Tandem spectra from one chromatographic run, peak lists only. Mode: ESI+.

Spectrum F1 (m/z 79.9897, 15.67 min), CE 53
m/z;rel_int
63.6987;100.00

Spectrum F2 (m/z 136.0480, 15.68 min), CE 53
m/z;rel_int
67.0292;20.40
91.0540;26.34
92.0244;23.99
119.0354;100.00

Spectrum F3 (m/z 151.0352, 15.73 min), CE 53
m/z;rel_int
50.4130;60.30
63.1997;62.84
69.8814;69.92
72.0399;63.87
103.8455;79.05
112.0502;100.00
123.3543;75.05

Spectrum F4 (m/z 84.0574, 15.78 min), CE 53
m/z;rel_int
50.8864;33.49
55.7443;37.85
56.0498;100.00
57.4168;34.16
62.5723;36.98

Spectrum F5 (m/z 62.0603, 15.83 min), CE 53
m/z;rel_int
50.9986;5.52
58.8715;4.99
59.2608;4.72
62.0603;100.00

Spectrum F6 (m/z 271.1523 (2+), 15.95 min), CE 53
m/z;rel_int
50.7229;3.27
52.1283;3.53
58.5207;3.65
61.5686;3.69
63.6564;3.79
64.0779;3.56
65.5056;3.57
70.0653;100.00
71.1109;4.19
74.2110;4.06
84.0270;3.71
84.0445;4.82
84.0808;21.25
92.0027;10.85
96.4634;3.72
125.0158;4.80
126.6479;4.22
129.1024;5.02
179.3478;5.07
195.3730;4.82
227.1035;5.00
237.8185;5.53
271.1525;9.64

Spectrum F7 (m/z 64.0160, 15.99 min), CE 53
m/z;rel_int
50.7649;49.17
58.3710;53.52
62.2847;51.12
64.0184;100.00

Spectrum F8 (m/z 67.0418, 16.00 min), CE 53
m/z;rel_int
53.1963;100.00
53.2023;79.34

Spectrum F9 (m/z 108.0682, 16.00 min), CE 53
m/z;rel_int
51.0651;30.05
62.9997;100.00
92.0031;52.19

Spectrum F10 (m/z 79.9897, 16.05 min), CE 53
m/z;rel_int
54.5389;100.00
56.3055;98.71
61.2194;98.01

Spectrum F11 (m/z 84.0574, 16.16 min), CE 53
m/z;rel_int
56.0498;100.00
61.0717;49.73
84.0557;73.06

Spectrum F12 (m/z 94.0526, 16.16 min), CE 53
m/z;rel_int
51.2979;46.83
51.6221;50.24
52.0186;100.00
53.3194;49.05
55.6251;45.12
56.5830;47.53
59.5035;52.69
61.9177;57.37
64.3846;50.39
65.5294;49.93
75.2282;51.76

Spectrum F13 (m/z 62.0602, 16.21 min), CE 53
m/z;rel_int
57.4781;6.63
62.0603;100.00

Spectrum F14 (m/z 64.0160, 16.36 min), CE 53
m/z;rel_int
51.7041;33.91
52.5905;40.97
64.0184;100.00

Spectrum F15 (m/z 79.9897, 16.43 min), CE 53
m/z;rel_int
51.0722;73.77
52.0183;100.00

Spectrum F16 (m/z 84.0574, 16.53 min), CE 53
m/z;rel_int
56.0497;100.00

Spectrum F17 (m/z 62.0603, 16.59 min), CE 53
m/z;rel_int
51.2973;6.34
58.6990;7.24
62.0604;100.00

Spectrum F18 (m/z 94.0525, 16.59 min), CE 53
m/z;rel_int
52.0185;95.90
53.6991;80.52
62.8464;85.40
80.7812;100.00

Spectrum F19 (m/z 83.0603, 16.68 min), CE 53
m/z;rel_int
73.8384;23.33
83.0606;100.00

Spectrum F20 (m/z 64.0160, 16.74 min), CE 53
m/z;rel_int
50.0969;76.46
50.9770;74.56
55.1287;78.71
55.3370;82.03
64.0183;100.00

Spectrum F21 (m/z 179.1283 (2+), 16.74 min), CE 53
m/z;rel_int
57.3069;8.86
57.4046;9.26
58.0655;24.37
59.0731;8.94
60.2764;7.30
67.0545;21.72
70.0654;53.03
84.0808;48.54
91.0542;11.59
91.8812;12.52
92.0010;12.85
95.0493;9.82
96.0804;13.73
103.0540;15.14
121.0649;100.00
179.1290;21.13
215.6109;9.61
225.0357;10.61
228.1706;17.02
229.1548;14.59

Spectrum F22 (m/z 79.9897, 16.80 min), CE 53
m/z;rel_int
50.2749;72.01
53.0220;100.00
62.4922;79.94
69.3175;82.08

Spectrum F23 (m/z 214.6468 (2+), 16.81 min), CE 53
m/z;rel_int
56.0499;12.12
57.9575;10.10
58.0656;33.13
60.0816;11.71
67.0546;29.98
68.0498;13.64
70.0653;100.00
83.5413;10.24
84.0808;75.83
90.0554;11.76
90.9036;12.56
92.0787;13.65
96.0812;32.06
102.8084;10.70
105.9380;12.35
147.6129;31.10
152.0716;30.66
199.4555;11.43
206.1353;19.48
214.6467;95.51
228.1713;23.73
264.0267;12.68
294.2188;41.99
322.2137;13.88
342.8422;11.73
357.2495;30.32

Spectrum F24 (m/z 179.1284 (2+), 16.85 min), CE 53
m/z;rel_int
53.3786;6.43
54.2604;5.94
56.0499;9.89
58.0654;24.28
58.6475;6.85
59.0733;9.25
59.8125;6.38
60.0810;14.83
67.0544;22.68
68.0497;14.99
70.0653;83.94
73.2794;6.94
84.0809;100.00
85.0648;15.82
85.0841;13.18
85.4348;6.69
91.0543;9.08
92.0032;11.91
92.0784;24.96
95.0491;15.50
96.0808;24.66
97.0887;12.34
121.0648;30.57
131.9748;8.44
147.6117;12.23
152.0708;20.36
166.9361;8.62
179.1289;42.80
183.1499;14.86
184.0792;7.34
228.1708;42.68
229.1543;21.07
340.2233;18.32
356.0828;8.67

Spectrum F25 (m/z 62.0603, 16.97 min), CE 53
m/z;rel_int
55.4134;7.50
62.0603;100.00

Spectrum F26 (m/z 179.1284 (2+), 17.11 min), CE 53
m/z;rel_int
50.2683;7.38
52.7591;7.00
55.5446;6.54
58.0654;15.78
59.0732;8.13
65.0384;7.34
67.0544;25.02
70.0653;49.93
72.5774;7.05
84.0809;58.84
91.0545;16.10
92.0033;9.61
92.0783;16.38
95.0491;18.40
96.0811;10.77
99.8395;8.84
103.0542;20.29
117.9356;7.92
121.0649;100.00
138.0494;15.44
147.3790;8.69
147.6121;21.59
152.0708;8.74
179.1286;32.25
214.7519;8.92
219.4001;8.98
221.8537;9.42
228.1710;28.66
229.1542;19.12

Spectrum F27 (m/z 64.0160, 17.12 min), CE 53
m/z;rel_int
53.8920;61.23
60.8355;54.64
64.0183;100.00

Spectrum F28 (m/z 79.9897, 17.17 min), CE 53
m/z;rel_int
51.1564;88.82
53.7230;99.35
66.9372;93.54
73.6509;100.00

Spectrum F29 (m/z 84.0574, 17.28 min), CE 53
m/z;rel_int
52.0429;11.37
55.0547;21.03
56.0498;100.00

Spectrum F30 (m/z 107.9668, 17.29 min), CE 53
m/z;rel_int
62.9999;100.00
72.0809;24.94
92.0012;29.28

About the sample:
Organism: Mus musculus
Instrument: Thermo Q Exactive Orbitrap
This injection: dose: 3 µg per mouse; treatment: intracerebroventricular leptin; material: duodenum intestinal content; time: 4 h after injection; sample source: Intestinal content; treatment group: Leptin
Dataset: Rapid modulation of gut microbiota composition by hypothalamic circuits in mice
